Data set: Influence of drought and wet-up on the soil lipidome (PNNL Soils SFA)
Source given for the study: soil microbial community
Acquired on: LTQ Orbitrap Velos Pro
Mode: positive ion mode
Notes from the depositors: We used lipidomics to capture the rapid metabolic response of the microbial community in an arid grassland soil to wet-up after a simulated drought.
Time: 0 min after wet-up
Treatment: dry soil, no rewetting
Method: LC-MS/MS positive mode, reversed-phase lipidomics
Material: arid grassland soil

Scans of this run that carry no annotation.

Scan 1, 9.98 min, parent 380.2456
strong (>30%): 320.1665
medium (5-30%): 362.1957 338.1004 363.3037
weak (<5%): 361.2148 321.1094 336.3655 352.3522 344.2265

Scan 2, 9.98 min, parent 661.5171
strong (>30%): 380.2547
medium (5-30%): 643.4797
weak (<5%): 593.4180 573.4149 642.7272 380.8598 625.3928

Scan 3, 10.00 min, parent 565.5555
strong (>30%): 497.3438 441.2177
medium (5-30%): 429.2501 283.2507 547.3943 373.1551 284.1909 282.2205 357.1794 496.7106 495.3320 479.3069 481.3773
weak (<5%): 427.2563 548.4156 509.1940 529.4553 339.1490 439.2735 425.3653 395.2722 498.3491

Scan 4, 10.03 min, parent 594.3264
strong (>30%): 576.3561
medium (5-30%): 215.8886 223.1762 361.2611 379.3588 577.3270 575.7099 550.3672
weak (<5%): 532.3463 151.1291 384.1959 343.2933 205.1797

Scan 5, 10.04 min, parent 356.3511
strong (>30%): 338.3422 324.3131 339.2494
medium (5-30%): 282.3120 301.1902 281.3376 296.3221 267.2110 320.3965 287.1296 348.0111 328.3467 299.2577 327.3792 285.2675 329.2970 311.8975 300.1511 321.2574 314.2803 310.3028
weak (<5%): 268.0028

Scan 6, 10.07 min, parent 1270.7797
strong (>30%): 1139.6777 1252.7943 1045.5955
medium (5-30%): 1040.5601 1238.8539 893.5886 1234.7162 746.5294 914.5526
weak (<5%): 1253.7454 1226.7618 892.5126 1202.4800 886.4006 1251.8363 1111.7910 1041.2109 1240.3488 1212.3693 1217.7667 1046.4449 1191.2188

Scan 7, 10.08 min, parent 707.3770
strong (>30%): 689.5583 639.4250 688.7598
medium (5-30%): 605.3615 651.4183 619.4288 671.5602 164.0261 649.4842 638.6714 583.3774 594.4913 567.4339 623.4226 571.3600 581.3649 690.4766 637.4575 670.5746 621.4677
weak (<5%): 648.6866 650.6012

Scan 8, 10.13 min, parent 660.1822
strong (>30%): 642.5295 641.5695 579.1374 611.0632 593.0893
medium (5-30%): 624.6030 431.0602 357.0560 643.4537 371.1452 445.1245 623.5486 625.3681 573.4426 463.2787 615.5405 591.4213 223.0647 574.4612 632.3070 609.8838 613.4606

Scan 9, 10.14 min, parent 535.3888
strong (>30%): 517.2839 467.2955 176.9874 177.9792
medium (5-30%): 178.9870 411.2357 399.1849 499.4967 145.0046 341.2829 479.3819 466.4277 343.2191 465.4413 507.4547
weak (<5%): 489.4647 449.2817 518.2568 145.9962 475.3835 331.1970 296.2878

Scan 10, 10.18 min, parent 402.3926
strong (>30%): 384.2602 385.2480
medium (5-30%): 347.1257 366.2836 276.1926 358.3467 346.1922 386.0049 367.3759 333.2466 344.1916 357.2590 342.2358 319.1654 390.0476 360.3187
weak (<5%): 332.2473 301.1146 189.2005 187.0704 313.2397 331.3800

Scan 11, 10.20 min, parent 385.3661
strong (>30%): 367.2407 243.1320 324.2454
medium (5-30%): 261.1321 329.2088 353.2685 368.1707 259.1751 315.1800 311.1384 339.2622 301.1656 349.3133 317.1299 297.1785 341.2259 343.2928 225.1848 283.1873 325.3374 221.0959 285.1459

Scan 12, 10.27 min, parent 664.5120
strong (>30%): 551.4484 646.5654 608.4435 550.4137
medium (5-30%): 645.6716 533.4835 596.4600 607.5906 647.4613 245.1240 628.4443 552.4996 595.4773 532.4687 359.2371 358.3104 636.5670 246.1689 420.3383 419.3475
weak (<5%): 528.3735 606.4714

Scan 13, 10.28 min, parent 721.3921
strong (>30%): 703.4882 653.3949 619.3498 702.5658
medium (5-30%): 665.3895 581.3453 652.7394 637.4149 685.5347 597.3337 585.3016 663.4941 569.3308 513.2491 635.4199 675.4380 704.3807
weak (<5%): 684.6865 651.5225 676.5312 427.3420 654.1650

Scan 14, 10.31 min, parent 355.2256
strong (>30%): 299.0992 337.2465
medium (5-30%): 326.3171 336.3297 266.9845 327.2266 338.3333 319.2629 235.1576
weak (<5%): 313.2277 309.0921 295.1591 201.1172 323.2948 285.1531 269.1557 217.1270 312.3458 233.1052 291.0942 311.3227 300.0177

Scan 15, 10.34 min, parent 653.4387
strong (>30%): 551.3926 585.3321 635.5283 565.4255 483.3098 293.1386
medium (5-30%): 597.2801 569.3311 349.1949 529.3384 513.2903 497.4515 417.3628 506.3551 517.2958 427.3465 625.5579 634.7599 307.1331 583.5030 291.1388 361.2449

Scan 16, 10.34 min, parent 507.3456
strong (>30%): 439.2866
medium (5-30%): 489.3472 371.2014 383.2471 315.1761
weak (<5%): 471.4727 451.2324 437.3453 249.1119

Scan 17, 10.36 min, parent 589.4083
strong (>30%): 176.9524
medium (5-30%): 144.9714 571.4445 589.4161
weak (<5%): 570.4519 251.0316 409.3168 515.3779 385.0800

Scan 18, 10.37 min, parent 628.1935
strong (>30%): 610.5443 609.6266
medium (5-30%): 371.0945 593.3613 592.5137 583.4384 445.1306 355.1316 600.5802 223.1093 560.4914 596.5547 611.5452 565.4967
weak (<5%): 497.4100 277.2883 570.4902 599.4711 572.4291 559.4678 582.5590 591.8245

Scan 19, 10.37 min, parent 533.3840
strong (>30%): 176.9686 465.2613 515.3652
medium (5-30%): 144.9344 514.5416 409.2055 477.3214
weak (<5%): 497.3376 463.3009 487.4245 397.0963 393.2274 447.4173 516.2898 445.2140 339.2079

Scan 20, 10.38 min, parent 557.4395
strong (>30%): 539.4525 465.4272 483.4242
medium (5-30%): 409.3807 538.7169
weak (<5%): 391.3746 427.3136 521.3666 501.3344 540.3677

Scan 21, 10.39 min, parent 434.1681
strong (>30%): 237.0786
medium (5-30%): 163.0601 416.2687

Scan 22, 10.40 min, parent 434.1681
strong (>30%): 385.0930 417.1871
medium (5-30%): 237.0243 416.4571
weak (<5%): 415.4032

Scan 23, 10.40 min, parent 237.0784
strong (>30%): 219.1658
medium (5-30%): 195.0208 181.1447 149.1935 209.2489 147.1286 201.2164 97.0554 179.1678 161.0491 167.0883 177.1892
weak (<5%): 85.1139 111.1296

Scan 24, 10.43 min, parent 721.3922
strong (>30%): 619.3328 653.2755 703.4745
medium (5-30%): 665.3606 581.3896 597.3250 637.2938 702.6100 585.2749 513.1871 569.3412 635.4304 685.4747
weak (<5%): 654.0114 704.4314 164.0263 563.3422 663.4108 651.5041 561.3891

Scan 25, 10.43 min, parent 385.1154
strong (>30%): 163.0600
medium (5-30%): 281.0502 181.0706 299.0609 149.0445
weak (<5%): 237.0785 147.0653 297.0452 385.1178

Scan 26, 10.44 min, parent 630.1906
strong (>30%): 612.4969
medium (5-30%): 611.4659 595.2354 594.4067 373.1393 613.4235 447.1562 562.5442
weak (<5%): 574.4504 223.1549 225.1497 371.1407 585.4282 372.1555 548.5750 544.3443 587.7780 445.2167 576.7147 397.3429 586.5991 357.3237

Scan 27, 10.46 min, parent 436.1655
strong (>30%): 387.0533
medium (5-30%): 419.2082 239.0068 237.0665
weak (<5%): 417.3886 238.0863 385.4515

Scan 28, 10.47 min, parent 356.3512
strong (>30%): 267.9573 338.2660 268.9908 324.2685 339.2227 266.9605
medium (5-30%): 296.3217 295.2442 286.0883 328.1997 301.1232 300.1625 285.0767 310.3214 346.9932 340.1425 287.0219 341.1488 299.2230 337.3558 314.2044 212.1847

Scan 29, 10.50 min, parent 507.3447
strong (>30%): 439.2831 489.3512
medium (5-30%): 371.2472 315.1564 383.2564
weak (<5%): 471.3662 249.0736 451.2338 447.3370 437.3764

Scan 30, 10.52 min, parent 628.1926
strong (>30%): 610.4837 371.0651
medium (5-30%): 593.1947 609.4882 445.1163 223.0269 592.5297 611.3941 355.0245 600.6132 542.3744 583.5931 570.2613 560.3904
weak (<5%): 618.9384 565.4045 439.3039 497.5585 584.4370 558.3630 296.7869 515.4752

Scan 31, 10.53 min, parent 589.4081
strong (>30%): 176.9700
medium (5-30%): 571.4673 144.9627 570.4919 251.0628
weak (<5%): 515.4694 531.3512 572.4833 553.4500 533.3963

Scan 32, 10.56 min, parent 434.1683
strong (>30%): 237.0784
medium (5-30%): 416.2675 163.0597
weak (<5%): 416.3911

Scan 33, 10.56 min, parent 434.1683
strong (>30%): 385.0760
medium (5-30%): 417.2408 236.9986 415.4826

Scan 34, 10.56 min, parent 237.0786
strong (>30%): 219.1719
medium (5-30%): 191.0702 181.0424 135.1674 113.1149 137.1543 201.2082 153.1189 177.1956 179.1448 145.0893 130.9945
weak (<5%): 155.0844 157.0378 111.0305

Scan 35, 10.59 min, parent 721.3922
strong (>30%): 653.3380 703.5339 619.3539
medium (5-30%): 702.6976 665.3041 581.3151 635.4736 597.4303 637.4690 685.5416 585.3901 513.3405 569.3751
weak (<5%): 663.4831 617.4910 567.4412 563.3522 651.6338 547.4666 633.3662 704.5450 675.6006

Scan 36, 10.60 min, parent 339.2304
strong (>30%): 321.1874 283.1096
medium (5-30%): 303.1843 311.1572 219.0818 297.2260 255.1351 227.1718 295.2291 265.1182 217.0601 307.1664 109.0598 241.1641
weak (<5%): 281.1576 269.0681 237.1225 123.1011 95.0491 254.0910 325.2010 322.0949

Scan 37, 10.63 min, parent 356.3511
strong (>30%): 338.2405 301.1493 339.2420
medium (5-30%): 280.2894 337.3459 324.3423 235.0492 310.2267 267.2330 268.0805 300.2741 299.1599 295.2962 217.0522 329.1904 286.1900 233.2577 240.2398 237.1172 347.2187 326.2224
weak (<5%): 296.2911

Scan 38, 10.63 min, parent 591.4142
strong (>30%): 177.0541 178.0574 591.4139
medium (5-30%): 179.0594 145.0280
weak (<5%): 146.0314

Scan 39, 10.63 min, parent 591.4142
strong (>30%): 177.0417 177.9798
medium (5-30%): 251.0442 145.0105 591.4109 252.0434 146.0257 516.3969 572.4885
weak (<5%): 178.9976 396.3214 573.4623

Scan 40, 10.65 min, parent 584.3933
strong (>30%): 499.3007
medium (5-30%): 566.4964 567.4136 411.2499 516.3721 479.3507 498.1576 565.5569 461.3951
weak (<5%): 433.3488 515.4785 393.2910 549.4805 528.4127 435.3698 481.3529 548.5120 514.7339 460.3499 444.3336 379.2859

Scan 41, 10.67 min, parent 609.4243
strong (>30%): 591.4610
medium (5-30%): 573.4354 590.7256 541.2825 551.3433 553.3493 592.3858
weak (<5%): 581.3316 549.4810 485.2888 525.3304 577.3532 563.5494 565.6041 496.3137 483.3430 539.4589 523.3660 567.6135 405.3125

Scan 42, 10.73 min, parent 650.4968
strong (>30%): 632.5689
medium (5-30%): 582.4817 631.7250 614.5336 633.4150 526.4816 324.3301 581.5622 548.3756 564.5490 551.4808 372.3719 514.3736
weak (<5%): 512.2622 566.4523 606.5792 371.4347 594.5934 592.5174 615.5379 525.4744 580.5277

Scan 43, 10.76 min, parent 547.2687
strong (>30%): 529.4303 479.3349 528.4320
medium (5-30%): 423.3235 530.4203 491.3992 511.4399 411.2414 343.1691
weak (<5%): 519.4484 478.4260 477.3211 461.3807 289.1451 501.4229 463.3312 407.2362 510.5338 503.4592 487.2438 413.2274 473.1084

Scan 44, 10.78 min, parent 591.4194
strong (>30%): 177.0541 178.0575
medium (5-30%): 591.4145 179.0594 145.0280
weak (<5%): 146.0312

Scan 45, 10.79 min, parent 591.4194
strong (>30%): 177.0107 177.9541
medium (5-30%): 591.4149 144.9525 251.0304 252.0794 573.4135 178.9526 145.9443 572.4956
weak (<5%): 516.3714 396.3195 574.4481 517.3695

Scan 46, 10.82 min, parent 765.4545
strong (>30%): 589.4684 176.9780 747.6276 311.0526 746.7952
medium (5-30%): 729.6080 641.4612 691.4769 353.0456 697.4642 631.4698 707.5988 705.5445 709.5254 571.4640 590.4511 748.5454 639.3813
weak (<5%): 437.3386 706.8862 687.6218 733.5886

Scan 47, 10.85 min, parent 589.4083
strong (>30%): 176.9869
medium (5-30%): 144.9603 251.0193 571.4578
weak (<5%): 515.3983 570.4902

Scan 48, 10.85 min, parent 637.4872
strong (>30%): 421.3414 393.3463
medium (5-30%): 185.1644 217.1542 213.1591 637.4886 439.3514
weak (<5%): 308.2569 326.2671 293.1378 171.1490 492.4114

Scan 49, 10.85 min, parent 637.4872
strong (>30%): 538.4302
medium (5-30%): 520.4155 619.4269 217.0810 537.7936 421.3117 330.2412
weak (<5%): 609.4059 569.3434 213.0661 581.2874

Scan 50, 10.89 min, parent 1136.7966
strong (>30%): 661.4310 643.4246 1118.8513
weak (<5%): 625.5057 1092.9546 592.4448 846.6881 1100.9309 971.7640 872.7361 1119.8328 1078.7996 914.7197

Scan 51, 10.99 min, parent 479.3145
strong (>30%): 461.3556
medium (5-30%): 341.2103 395.2480 443.3777 423.2693 371.2338 451.3620 357.2251
weak (<5%): 325.2141 411.2570 377.2635 437.3100 433.3374 419.2968 405.2953 343.1672 369.2399 462.3880 339.1726 353.2095 309.2365

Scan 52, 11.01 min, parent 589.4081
strong (>30%): 176.9486
medium (5-30%): 571.4334 144.9467 570.4617 250.9802
weak (<5%): 533.2996 515.3464 553.4667 545.4236 395.3224

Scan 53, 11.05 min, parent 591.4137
strong (>30%): 177.0541 178.0575
medium (5-30%): 591.4154 179.0592 145.0278
weak (<5%): 151.0385 350.2352 351.2393 332.2262 146.0314 109.1010 573.4348 95.0848

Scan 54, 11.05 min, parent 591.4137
strong (>30%): 533.3569 573.5112
medium (5-30%): 177.0298 572.5258 178.0182 574.4725
weak (<5%): 350.2837 523.4536 555.4776 145.0635 546.5040 251.0743 411.3932 535.4405 252.0487

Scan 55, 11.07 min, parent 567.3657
strong (>30%): 135.1164 567.3594 277.1429 393.2407 481.2914
medium (5-30%): 411.2518 109.1009 499.2995 425.2307 107.0849 357.2034 133.1006 343.1890 443.2402 221.0800 275.1275 375.1982 293.1367 511.3029 549.3528 205.1216 307.1531

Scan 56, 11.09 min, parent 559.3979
strong (>30%): 146.9897 541.4839
medium (5-30%): 221.0415 540.4888 491.3688 395.3446
weak (<5%): 503.3492 523.5416 119.0345 542.3494 355.2427

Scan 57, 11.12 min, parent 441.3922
strong (>30%): 441.3958
medium (5-30%): 349.3457 97.1007 95.0850 135.1165 149.1321 423.3868 109.1008 139.1113 111.1164 121.1007 163.1477 331.3354 153.1269 123.1165 167.1426 125.0956 177.1633 205.1948 191.1789
weak (<5%): 423.3260 137.1321

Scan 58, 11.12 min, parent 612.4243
strong (>30%): 499.2872 594.5164 411.2554 393.2323
medium (5-30%): 365.2167 481.3189 343.1181 367.2211 595.4463 375.2573 461.2958 567.4158 431.2594 347.1386 349.2472 325.2278 576.4608 435.3077 479.3746 417.3265 135.1077 455.3825

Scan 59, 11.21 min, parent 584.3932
strong (>30%): 499.2283 567.3910
medium (5-30%): 411.1852 566.6008 479.2969 461.1725 393.1987 433.1713
weak (<5%): 435.3979 481.3305 367.3405 549.3842 565.6130 417.3337 523.4817 516.3849 135.0984 443.3499 243.1819

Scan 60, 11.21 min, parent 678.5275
strong (>30%): 565.4814 660.6230 564.4692
medium (5-30%): 661.5438 547.5108 245.1351 546.4930 659.6403 434.3854 358.3759 433.4003 359.3337 650.4884 246.2096
weak (<5%): 620.5952 610.4685 642.6771 537.6016 438.4739 227.1875 646.6540 452.5190

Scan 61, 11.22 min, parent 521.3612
strong (>30%): 453.2468
medium (5-30%): 503.3810 385.2047 397.2395 329.1519
weak (<5%): 451.3508 465.3128 341.2032

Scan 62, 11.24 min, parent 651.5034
strong (>30%): 552.4368 538.4441
medium (5-30%): 633.5172 231.1357 534.4683 344.2830 421.3573 520.4375 623.5391
weak (<5%): 583.4063 227.1464 524.4800 439.3391

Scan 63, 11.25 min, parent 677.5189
strong (>30%): 564.4230
medium (5-30%): 659.5406 245.1614 546.4149 358.2619 433.3395
weak (<5%): 658.7393 649.5615 227.1382 619.4866 451.2908 565.1308 536.5120
